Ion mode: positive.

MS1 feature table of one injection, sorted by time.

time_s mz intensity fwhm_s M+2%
1126 116.948 8.1e0 10 -
1126 135.943 3.2e1 5 -
1126 130.007 9.1e0 6 -
1127 112.958 9.8e0 6 -
1128 453.787 1.2e1 4 -
1128 106.995 7.3e0 4 -
1128 131.973 5.3e0 6 -
1128 258.883 3.2e1 6 -
1128 100.932 2.7e1 22 -
1129 115.965 6.2e0 4 -
1129 135.949 3.2e1 6 -
1130 117.934 3.8e1 9 -
1130 140.992 9.1e0 5 -
1130 130.011 5.1e0 6 -
1131 107.952 2.5e1 8 -
1131 112.953 6.1e0 5 -
1134 145.933 4.1e1 6 -
1135 154.968 1.0e1 9 -
1136 142.958 2.7e1 9 -
1136 102.016 5.6e0 5 -
1136 186.957 3.0e1 8 -
1136 146.935 2.2e1 9 -
1137 130.004 6.1e0 5 -
1138 130.970 3.8e1 6 -
1139 241.882 1.2e1 4 -
1139 112.968 8.1e0 5 -
1139 281.048 8.1e0 5 -
1140 223.068 6.1e0 4 -
1141 107.955 1.7e1 13 -
1142 139.962 1.9e1 3 -
1143 142.962 1.9e1 5 -
1143 246.858 1.9e1 5 -
1144 102.013 5.1e0 6 -
1144 135.947 3.9e1 24 -
1145 130.964 3.4e1 2 -
1145 182.964 1.3e1 4 -
1145 114.967 1.1e1 3 -
1146 102.092 9.1e0 5 -
1146 139.024 7.1e0 4 -
1146 107.951 2.2e1 13 -
1146 101.962 7.1e0 5 -
1147 145.930 4.7e1 11 -
1147 116.955 7.9e0 7 -
1148 112.957 8.1e0 3 -
1148 141.000 7.1e0 7 -
1148 135.944 3.8e1 7 -
1148 160.997 6.1e0 3 -
1149 155.013 7.1e0 3 -
1149 149.953 7.0e0 5 -
1149 100.930 1.6e1 4 -
1149 263.865 1.2e1 5 -
1149 102.088 8.1e0 4 -
1151 117.936 5.1e1 24 -
1151 139.967 1.7e1 11 -
1151 146.938 2.6e1 6 -
1151 142.962 2.0e1 5 -
1151 184.988 9.1e0 7 -
1153 128.953 3.8e1 9 -
1154 101.966 7.1e0 7 -
1154 186.957 1.8e1 4 -
1155 107.948 2.2e1 2 -
1156 408.779 1.2e1 5 -
1157 163.944 1.8e1 2 -
1157 139.973 1.7e1 5 -
1157 126.942 5.1e0 2 -
1157 135.943 3.0e1 3 -
1159 135.946 3.5e1 4 -
1159 142.960 1.8e1 6 -
1160 159.955 1.1e1 5 -
1160 106.989 9.1e0 7 -
1161 146.938 2.5e1 8 -
1162 100.931 1.7e1 8 -
1162 235.874 7.0e0 4 -
1163 145.931 4.5e1 10 -
1163 143.960 3.5e1 9 -
1163 107.951 2.2e1 7 -
1164 158.004 7.1e0 7 -
1166 179.078 7.1e0 3 -
